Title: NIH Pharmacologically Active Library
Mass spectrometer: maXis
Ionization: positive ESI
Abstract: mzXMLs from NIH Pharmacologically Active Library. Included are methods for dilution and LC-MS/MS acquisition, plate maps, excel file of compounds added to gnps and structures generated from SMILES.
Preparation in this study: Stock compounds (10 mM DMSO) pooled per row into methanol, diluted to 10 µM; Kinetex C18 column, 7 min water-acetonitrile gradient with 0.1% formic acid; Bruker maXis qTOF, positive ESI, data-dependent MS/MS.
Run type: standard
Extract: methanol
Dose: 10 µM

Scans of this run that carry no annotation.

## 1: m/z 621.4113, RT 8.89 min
621.416: 100
240.959: 58
579.335: 46
409.142: 46
242.957: 43
577.334: 36
411.137: 34
170.937: 25
241.956: 21
580.352: 21
410.151: 21
578.336: 19
619.411: 12
331.150: 10
581.331: 10
607.556: 10
116.933: 10
176.951: 10
196.923: 9
412.149: 9
153.941: 9
331.117: 9
557.704: 9
171.135: 9
215.964: 9
244.966: 9
348.177: 9
160.997: 8
165.165: 8
396.211: 8
243.947: 8
331.201: 8
590.066: 8
188.060: 8
618.424: 8
422.148: 8

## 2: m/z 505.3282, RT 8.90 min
505.332: 100
197.127: 37
105.070: 34
501.401: 34
119.082: 32
109.101: 29
462.328: 29
503.400: 28
251.185: 27
172.120: 27
141.058: 26
193.223: 26
357.252: 24
465.337: 23
502.382: 23
503.315: 22
401.230: 22
424.191: 21
135.111: 20
280.908: 20
483.846: 20
433.249: 20
503.471: 18
169.097: 18
365.181: 18
467.766: 18
465.955: 17
254.140: 16
467.318: 15
153.017: 13
469.144: 13
502.329: 12

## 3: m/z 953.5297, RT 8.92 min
563.223: 100
163.111: 92
675.349: 88
731.413: 78
107.049: 63
620.295: 53
149.063: 53
416.186: 44
619.288: 38
732.423: 35
205.126: 34
108.051: 31
564.221: 31
415.178: 30
537.394: 28
59.021: 25
147.022: 25
816.553: 24
619.349: 22
674.401: 22
527.286: 21
718.480: 21
733.435: 21
407.198: 21
443.224: 21
515.253: 21
554.362: 21
675.428: 21
267.117: 20
400.178: 20
898.621: 20
438.401: 19
164.112: 19
253.744: 19
816.690: 19
924.647: 19

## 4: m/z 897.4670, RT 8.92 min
563.227: 100
163.110: 67
619.293: 50
620.295: 37
675.356: 31
267.114: 31
107.049: 30
895.608: 29
416.190: 28
149.059: 27
231.093: 26
120.055: 25
219.174: 25
313.207: 23
387.241: 23
621.305: 23
894.348: 23
131.047: 23
565.235: 21
370.161: 21
415.165: 21
225.141: 20
326.210: 20
458.727: 20
513.182: 20
570.329: 20
824.358: 20
175.134: 20
235.016: 20
471.238: 20
513.241: 20
206.125: 19
388.260: 19
676.377: 19
545.233: 19
388.174: 19

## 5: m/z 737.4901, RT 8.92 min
737.501: 100
735.494: 40
624.380: 25
732.553: 25
117.092: 24
227.123: 24
305.224: 24
409.144: 23
617.387: 23
683.185: 23
399.383: 22
601.546: 22
661.515: 22
669.520: 22
381.264: 21
556.351: 21
735.400: 21
510.233: 20
447.255: 20
252.123: 19
258.163: 19
734.479: 19
735.452: 17
628.774: 17
336.262: 16
516.383: 16
586.614: 16
246.129: 16
372.677: 16
511.285: 16
569.312: 16
673.430: 16
665.381: 14
705.432: 14
700.482: 13
546.363: 12

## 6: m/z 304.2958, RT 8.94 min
212.236: 100
213.242: 72
91.055: 52
304.292: 37
227.015: 31
210.122: 29
121.064: 29
91.080: 28
170.105: 28
302.289: 28
90.961: 26
275.156: 25
275.857: 25
148.110: 24
161.088: 24
289.163: 23
290.180: 23
216.166: 21
149.110: 20
302.154: 19
260.124: 17
248.141: 16
161.128: 15
244.107: 15
196.108: 14
99.102: 9
163.899: 4

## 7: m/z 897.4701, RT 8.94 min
163.113: 100
563.231: 88
619.291: 55
675.356: 50
564.223: 27
676.326: 26
415.177: 25
537.098: 24
439.281: 23
163.151: 22
620.292: 22
205.121: 21
661.423: 21
389.300: 20
565.223: 20
838.539: 20
231.106: 20
159.081: 19
219.180: 19
182.057: 19
311.164: 19
784.852: 19
895.265: 19
552.283: 18
342.167: 18
149.065: 18
513.249: 18
730.421: 18
567.153: 17
895.842: 17
477.175: 17
563.344: 17
825.393: 17
219.096: 16
471.231: 16
670.504: 16

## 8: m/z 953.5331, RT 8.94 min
619.290: 100
163.109: 90
731.415: 83
563.224: 75
205.121: 67
620.291: 58
565.228: 53
415.176: 49
107.049: 47
675.349: 47
177.125: 33
564.229: 33
950.638: 32
838.646: 30
732.406: 29
510.309: 28
554.371: 27
718.219: 27
191.192: 27
538.404: 27
278.099: 25
456.678: 25
676.364: 25
171.083: 25
331.186: 25
143.017: 24
352.134: 24
149.060: 24
159.076: 24
269.164: 24
444.448: 24
734.484: 24
201.104: 23
205.061: 23
509.296: 23
513.254: 23

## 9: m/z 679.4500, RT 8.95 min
679.456: 100
677.443: 29
550.339: 25
495.253: 22
401.717: 21
165.170: 20
340.364: 20
156.135: 19
363.168: 19
551.369: 19
105.005: 19
677.453: 19
339.078: 18
149.032: 18
297.275: 18
343.066: 18
505.917: 18
621.422: 18
376.232: 17
409.171: 17
181.153: 16
247.095: 16
493.415: 16
341.365: 16
395.882: 16
677.558: 16
278.089: 16
456.181: 16
593.702: 16
224.148: 15
676.952: 15
393.020: 15
561.362: 15
411.340: 15
567.336: 14
290.312: 14

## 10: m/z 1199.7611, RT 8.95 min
537.392: 100
1199.776: 80
686.435: 25
563.233: 23
287.163: 23
538.398: 22
685.434: 22
1142.720: 21
564.201: 20
898.501: 19
219.176: 19
433.361: 19
620.323: 19
729.249: 18
1194.840: 18
460.284: 17
626.421: 17
731.379: 17
537.209: 17
607.418: 17
139.077: 17
675.363: 17
686.399: 17
687.416: 16
732.436: 16
908.852: 16
267.117: 15
731.425: 15
460.540: 15
731.305: 15
733.437: 15
790.488: 15
220.185: 14
922.572: 14
789.509: 14
851.749: 14

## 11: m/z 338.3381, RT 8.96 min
135.116: 100
121.108: 91
201.140: 90
47.054: 73
265.289: 71
156.140: 69
95.088: 61
239.850: 60
170.154: 56
179.152: 56
200.205: 56
114.090: 54
240.133: 53
142.126: 51
242.263: 51
279.262: 51
320.331: 51
213.154: 50
268.149: 50
253.186: 49
284.287: 47
242.241: 46
262.134: 46
211.136: 44
97.064: 41
160.112: 40
241.106: 40
235.239: 30
107.085: 23
100.077: 19

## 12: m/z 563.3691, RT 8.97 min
563.376: 100
561.390: 42
561.321: 37
251.179: 21
207.135: 20
334.320: 19
137.129: 17
561.454: 16
159.118: 16
140.142: 15
208.895: 15
463.308: 15
561.354: 15
181.966: 14
216.251: 14
263.157: 14
559.618: 14
123.116: 13
560.381: 13
233.140: 12
186.885: 11
556.205: 11
367.661: 11
526.478: 11
556.670: 10
389.249: 10
544.462: 10
561.145: 10
483.054: 8
485.077: 8
225.025: 7
561.517: 7
550.241: 7
171.116: 6

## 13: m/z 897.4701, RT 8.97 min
563.229: 100
619.289: 60
163.114: 53
537.371: 47
149.061: 45
620.254: 42
85.035: 41
675.366: 37
107.050: 34
274.187: 34
415.171: 34
767.332: 33
70.968: 32
733.539: 29
214.233: 29
435.273: 29
895.607: 29
458.190: 27
227.204: 26
472.292: 26
893.711: 26
73.009: 25
457.177: 25
351.135: 24
363.202: 24
400.254: 24
416.194: 24
503.283: 24
586.609: 23
620.298: 23
122.100: 22
278.142: 22
895.759: 22
155.025: 21
400.187: 21
513.254: 21

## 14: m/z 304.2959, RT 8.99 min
91.055: 100
106.062: 30
103.052: 26
212.238: 26
231.172: 25
129.072: 23
213.241: 22
275.163: 20
304.298: 19
260.134: 19
212.264: 18
255.923: 17
212.791: 16
302.151: 15
147.956: 9
176.866: 7
178.024: 7

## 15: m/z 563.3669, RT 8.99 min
563.375: 100
561.396: 36
159.113: 20
561.475: 20
335.252: 19
561.365: 18
371.242: 18
398.302: 16
561.560: 15
388.885: 15
274.193: 14
496.267: 14
560.598: 14
145.101: 13
179.155: 11
465.380: 11
505.335: 11
469.878: 10
310.304: 10
354.688: 10
359.241: 10
388.841: 9
560.499: 9
561.093: 6
309.929: 6

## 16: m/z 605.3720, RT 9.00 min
537.396: 100
538.404: 43
539.412: 26
603.412: 23
317.204: 14
95.063: 14
175.128: 14
281.035: 13
94.062: 12
537.103: 12
603.481: 12
539.380: 12
393.060: 11
602.409: 11
533.383: 11
259.169: 11
375.183: 11
122.098: 10
209.134: 10
227.126: 10
383.229: 10
540.362: 10
602.357: 10
602.498: 10
193.168: 10
575.288: 9
550.816: 9
317.055: 9
366.216: 8
537.602: 8
494.027: 8
540.416: 8
106.072: 8
581.444: 8
603.569: 8
263.257: 7

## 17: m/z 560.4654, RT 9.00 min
428.218: 100
525.570: 81
510.525: 78
285.204: 75
377.229: 75
197.798: 71
232.099: 71
505.344: 70
178.819: 68
389.261: 68
468.252: 68
505.308: 68
196.061: 67
281.328: 67
342.116: 62
477.893: 62
68.054: 59
380.317: 57
523.395: 57
337.040: 54
477.806: 52
380.239: 51
187.152: 48
298.691: 48
443.983: 48
371.227: 46
508.490: 46
558.884: 46
374.224: 44
473.344: 40
505.953: 40
557.492: 40
513.376: 38
463.360: 37
354.073: 35

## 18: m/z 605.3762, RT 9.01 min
537.392: 100
538.398: 50
539.389: 41
603.401: 18
540.409: 15
507.481: 15
258.240: 13
428.268: 13
537.071: 12
369.235: 12
501.758: 12
530.826: 11
567.465: 11
221.125: 11
399.272: 11
414.240: 10
164.037: 10
409.329: 10
513.999: 9
601.844: 9
504.231: 9
155.164: 8
417.198: 8
314.187: 8
515.417: 8
534.073: 8
537.002: 8
548.488: 8
535.781: 8
437.223: 8
468.257: 8
189.074: 7
400.992: 7
308.998: 7
517.420: 7
520.336: 7

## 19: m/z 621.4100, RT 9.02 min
240.959: 100
242.956: 76
621.414: 73
579.333: 69
577.331: 55
411.143: 51
578.338: 41
409.143: 33
168.937: 30
537.399: 19
241.962: 19
619.415: 19
410.149: 17
186.947: 16
244.954: 16
226.952: 16
243.962: 15
182.941: 12
235.010: 12
118.141: 12
188.945: 12
412.152: 12
534.307: 12
580.341: 12
109.844: 11
463.287: 11
540.185: 11
224.950: 11
238.987: 11
581.321: 11
109.082: 11
243.113: 11
357.192: 11
446.448: 10
198.935: 10
272.131: 10

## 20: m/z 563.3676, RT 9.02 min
561.367: 100
530.473: 44
163.148: 42
330.238: 37
560.391: 37
360.193: 33
560.424: 33
488.824: 32
560.358: 31
561.402: 31
328.660: 29
382.120: 29
429.306: 28
515.322: 28
529.204: 28
555.643: 28
469.352: 27
347.212: 26
475.282: 24
520.331: 23
521.358: 23
561.457: 21
430.825: 19
350.174: 11
433.034: 7

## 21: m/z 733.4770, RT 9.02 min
235.094: 100
279.084: 90
619.312: 58
297.091: 58
623.426: 57
561.309: 55
561.346: 55
280.078: 50
109.107: 48
675.364: 48
249.117: 47
207.118: 45
207.095: 44
251.088: 44
205.104: 43
189.093: 42
402.372: 42
645.737: 42
262.151: 41
476.272: 41
135.118: 41
161.098: 41
163.110: 41
205.081: 41
278.877: 41
731.466: 41
380.231: 40
562.414: 40
728.981: 40
731.385: 40
449.217: 39
485.310: 39
618.402: 39
67.923: 37
377.160: 37
409.192: 37

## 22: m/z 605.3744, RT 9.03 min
537.393: 100
538.394: 20
603.407: 15
170.178: 15
121.062: 11
538.525: 10
410.993: 10
601.454: 10
294.871: 10
98.976: 10
119.093: 10
355.348: 10
398.393: 9
276.128: 9
430.276: 9
583.457: 9
129.985: 9
252.964: 9
464.680: 9
109.097: 9
183.098: 9
502.262: 9
328.862: 8
341.182: 8
605.376: 8
273.038: 8
475.312: 8
226.125: 8
231.000: 8
539.121: 8
550.564: 8
603.453: 7
167.056: 7
323.069: 7
335.074: 7
374.213: 7

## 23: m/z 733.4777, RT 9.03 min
733.485: 100
261.077: 57
189.096: 55
280.086: 54
135.051: 47
619.323: 47
317.151: 43
56.891: 42
103.129: 42
541.407: 41
150.065: 38
430.268: 37
235.105: 36
563.387: 36
575.374: 36
163.110: 35
297.111: 35
561.288: 35
622.378: 35
618.298: 34
213.116: 33
353.153: 33
463.356: 33
117.071: 33
159.083: 33
217.095: 33
279.084: 33
554.845: 33
641.042: 33
641.858: 33
673.471: 33
213.136: 32
147.081: 31
189.077: 31
718.300: 31
161.098: 30

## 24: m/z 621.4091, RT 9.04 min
240.959: 100
242.957: 77
621.416: 72
577.334: 52
579.333: 44
411.143: 35
409.142: 31
241.963: 24
578.338: 23
410.158: 17
188.948: 16
170.933: 16
168.939: 14
224.947: 13
244.954: 13
412.140: 11
147.941: 10
186.947: 10
580.338: 10
167.893: 9
466.923: 9
243.958: 9
140.836: 9
152.928: 9
95.854: 8
577.441: 8
143.165: 8
164.915: 8
108.085: 8
217.993: 8
222.948: 8
581.339: 8
81.874: 8
108.903: 7
142.941: 7
188.849: 7

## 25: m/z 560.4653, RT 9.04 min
299.145: 100
174.124: 92
295.151: 91
417.300: 91
557.460: 91
240.146: 89
223.118: 85
558.532: 81
287.214: 79
311.965: 79
135.113: 77
528.508: 77
420.388: 72
327.211: 70
180.942: 68
424.277: 66
557.422: 66
341.730: 60
473.353: 60
255.147: 58
416.235: 53
455.285: 53
477.406: 51
497.425: 51
499.305: 51
518.344: 51
418.252: 47
179.814: 45
404.130: 43
556.079: 42
543.261: 40
552.798: 40
557.049: 40
438.831: 30

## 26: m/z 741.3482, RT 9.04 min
158.965: 100
737.497: 44
537.398: 41
265.948: 39
225.940: 32
437.773: 31
739.217: 30
129.985: 28
738.499: 28
179.115: 28
525.839: 28
213.116: 27
227.156: 27
227.952: 27
262.138: 27
340.285: 26
390.244: 26
496.240: 26
666.527: 26
682.781: 26
160.967: 24
387.230: 24
474.302: 24
264.959: 24
307.119: 24
738.956: 24
226.958: 23
617.353: 23
739.379: 23
737.599: 22
227.111: 21
521.312: 20
739.522: 20
741.359: 20
309.124: 19
538.386: 19

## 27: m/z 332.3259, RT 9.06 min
240.267: 100
332.325: 55
330.207: 34
286.133: 32
91.054: 30
198.132: 28
184.105: 26
290.151: 25
150.016: 23
285.046: 23
317.161: 23
263.125: 23
315.176: 21
114.876: 21
150.082: 21
241.265: 21
321.158: 21
167.092: 19
78.037: 17
147.097: 17
302.130: 17
131.848: 16
240.022: 11
129.985: 8
318.254: 7
300.151: 6
241.854: 5

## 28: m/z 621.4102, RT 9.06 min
240.958: 100
242.957: 69
579.336: 46
577.336: 44
409.143: 32
621.416: 31
410.152: 18
222.950: 18
168.939: 17
241.962: 17
411.148: 16
578.335: 11
580.338: 11
170.939: 10
188.945: 8
198.945: 8
340.354: 7
412.143: 7
579.473: 7
537.383: 7
619.412: 6
338.346: 6
92.994: 6
538.867: 6
584.250: 6
224.948: 6
115.158: 6
164.953: 5
104.913: 5
561.688: 5
62.930: 5
265.970: 5
473.305: 5
159.812: 5
240.726: 5
582.329: 5

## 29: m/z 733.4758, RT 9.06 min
733.477: 100
187.086: 51
279.086: 49
233.075: 40
680.681: 28
217.093: 28
246.120: 28
261.111: 28
341.148: 28
561.323: 28
199.085: 26
130.988: 26
409.224: 26
105.074: 25
554.864: 25
145.098: 24
251.083: 24
65.889: 24
167.076: 24
393.162: 24
617.397: 24
189.085: 23
467.805: 23
329.183: 23
562.348: 23
165.086: 22
195.101: 22
562.306: 22
623.366: 22
651.531: 22
674.495: 22
730.521: 22
421.956: 22
564.374: 22
731.681: 22
240.093: 21

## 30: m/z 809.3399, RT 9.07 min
226.949: 100
537.394: 95
507.678: 33
186.124: 33
221.981: 31
184.888: 31
378.251: 31
477.210: 30
538.395: 30
233.186: 29
294.936: 29
641.440: 29
362.171: 28
551.702: 28
128.950: 27
293.144: 27
416.227: 27
699.661: 27
784.864: 26
153.039: 25
805.518: 25
519.373: 25
631.593: 24
369.040: 23
795.539: 23
637.368: 23
724.528: 23
738.477: 23
265.970: 22
296.175: 22
729.502: 22
807.538: 22
250.196: 21
476.324: 21
673.466: 21
392.965: 21

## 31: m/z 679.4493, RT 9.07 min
679.455: 100
495.265: 38
607.378: 37
537.400: 33
439.200: 26
383.146: 22
677.346: 18
450.346: 17
496.268: 17
552.342: 17
677.425: 16
128.108: 16
677.932: 15
640.387: 15
187.165: 15
440.229: 15
453.355: 15
280.168: 14
431.094: 14
581.405: 14
293.117: 13
384.130: 13
325.302: 13
677.493: 12
559.515: 12
283.268: 11
308.187: 11
431.271: 11
511.268: 11
608.392: 11
182.942: 11
230.163: 11
551.330: 10
645.438: 10
660.390: 10
350.703: 10

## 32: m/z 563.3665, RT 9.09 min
563.375: 100
226.956: 44
561.400: 40
158.966: 35
530.912: 29
525.346: 28
561.333: 25
186.086: 23
202.161: 23
561.351: 23
225.153: 21
523.404: 21
175.131: 21
381.023: 20
466.819: 20
545.336: 20
95.008: 20
441.407: 20
307.827: 19
560.297: 19
357.151: 18
310.318: 18
518.335: 18
523.450: 17
560.381: 17
307.192: 16
363.198: 16
506.454: 15
147.102: 15
230.169: 15
521.380: 14
246.141: 13
441.353: 13
276.168: 13
434.281: 13
356.132: 12

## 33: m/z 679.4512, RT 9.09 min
679.460: 100
495.266: 50
607.401: 37
383.137: 33
537.388: 28
677.444: 27
439.198: 25
551.322: 23
440.208: 22
188.125: 21
302.012: 20
496.265: 19
168.143: 19
663.431: 19
297.162: 18
677.797: 16
150.129: 16
327.077: 16
510.399: 16
175.954: 15
647.969: 15
291.232: 15
226.949: 14
226.086: 14
344.931: 13
383.171: 13
439.248: 13
176.139: 13
470.093: 13
677.941: 13
540.406: 13
552.340: 13
574.868: 13
603.080: 13
676.517: 13
171.129: 12

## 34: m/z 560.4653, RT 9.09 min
525.227: 100
545.429: 72
67.072: 67
182.939: 67
558.846: 64
156.991: 63
85.076: 60
136.114: 60
307.108: 57
522.244: 57
262.218: 55
158.965: 53
344.336: 53
286.995: 51
519.378: 51
289.912: 49
308.204: 49
363.168: 49
105.072: 47
215.908: 45
267.264: 45
307.223: 45
335.172: 45
403.186: 45
121.106: 44
473.344: 44
306.153: 43
177.157: 41
247.896: 40
472.175: 40
202.155: 39
428.214: 37
492.359: 36
357.151: 35
425.861: 35
240.951: 33

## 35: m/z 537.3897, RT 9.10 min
537.393: 100
369.205: 4
184.888: 2
129.986: 2
190.877: 1
288.129: 1
148.096: 1
178.125: 1
371.088: 1
508.499: 1
280.868: 1
306.010: 1
526.788: 1
535.337: 1
371.215: 1
500.537: 1
236.994: 1
262.215: 1
287.751: 1
354.239: 1
489.400: 1
105.007: 1
239.036: 1
310.132: 1
535.241: 1
225.898: 1
499.855: 1
426.370: 1
158.964: 1
195.037: 1
513.276: 1
529.849: 1
530.014: 1
139.009: 1
216.921: 1
348.767: 1

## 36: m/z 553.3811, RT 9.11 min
313.180: 100
314.182: 35
553.389: 21
312.171: 9
263.204: 6
298.348: 6
550.637: 6
315.178: 5
551.423: 5
551.627: 5
311.705: 5
332.118: 4
311.757: 4
358.190: 4
207.052: 4
149.098: 4
313.222: 4
216.801: 4
296.356: 4
198.087: 4
104.970: 4
111.045: 4
289.326: 4
310.125: 4
129.983: 3
380.340: 3
307.157: 3
310.315: 3
551.345: 3
177.165: 3
145.086: 3
283.777: 3
264.113: 3
397.023: 3
211.972: 3
488.757: 3

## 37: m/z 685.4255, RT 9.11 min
537.407: 100
226.958: 97
183.216: 87
571.056: 80
225.058: 77
683.417: 77
538.401: 71
153.046: 67
641.938: 65
511.236: 64
233.195: 61
265.962: 61
530.784: 61
539.410: 61
217.928: 59
648.374: 59
309.996: 57
439.828: 57
149.049: 56
428.160: 56
551.362: 56
313.174: 55
328.075: 55
366.788: 50
611.009: 50
619.421: 50
681.511: 50
303.762: 49
554.320: 49
332.317: 48
554.399: 48
128.954: 45
538.367: 45
552.887: 45
592.374: 45
496.260: 44

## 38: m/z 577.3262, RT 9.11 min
240.960: 100
242.956: 94
409.144: 72
168.937: 61
170.935: 48
577.328: 48
222.951: 45
186.951: 29
158.963: 26
224.950: 24
246.166: 22
196.937: 20
143.876: 20
243.967: 16
215.175: 15
240.902: 15
243.849: 15
411.159: 15
422.287: 15
236.988: 14
575.387: 13
488.313: 13
134.822: 13
320.862: 13
411.707: 13
296.315: 12
214.236: 12
216.910: 12
224.130: 12
238.901: 12
145.103: 12
244.952: 12
339.727: 12
180.123: 11
182.933: 11
535.384: 11

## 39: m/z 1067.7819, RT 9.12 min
553.389: 100
313.179: 58
554.393: 38
537.392: 23
555.388: 14
314.182: 12
315.179: 8
538.397: 6
263.198: 5
184.882: 5
312.173: 4
317.923: 4
340.212: 4
725.379: 4
808.050: 4
229.131: 4
291.235: 4
554.512: 4
209.231: 4
547.504: 4
314.730: 4
337.138: 4
355.074: 4
395.292: 4
556.372: 4
265.964: 4
313.376: 4
368.444: 4
483.820: 4
554.626: 4
555.131: 4
983.643: 4
160.843: 4
374.066: 4
554.231: 4
317.899: 4

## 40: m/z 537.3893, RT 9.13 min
537.392: 100
369.206: 8
370.212: 2
535.395: 2
534.932: 2
489.466: 2
513.605: 2
349.157: 2
147.066: 2
321.057: 2
535.346: 2
189.851: 2
66.996: 1
284.072: 1
285.816: 1
144.973: 1
254.829: 1
185.082: 1
274.796: 1
475.706: 1
158.970: 1
295.804: 1
224.136: 1
226.949: 1
334.811: 1
129.018: 1
363.778: 1
385.027: 1
305.136: 1
359.033: 1
387.730: 1
517.057: 1
339.147: 1
355.264: 1
263.221: 1
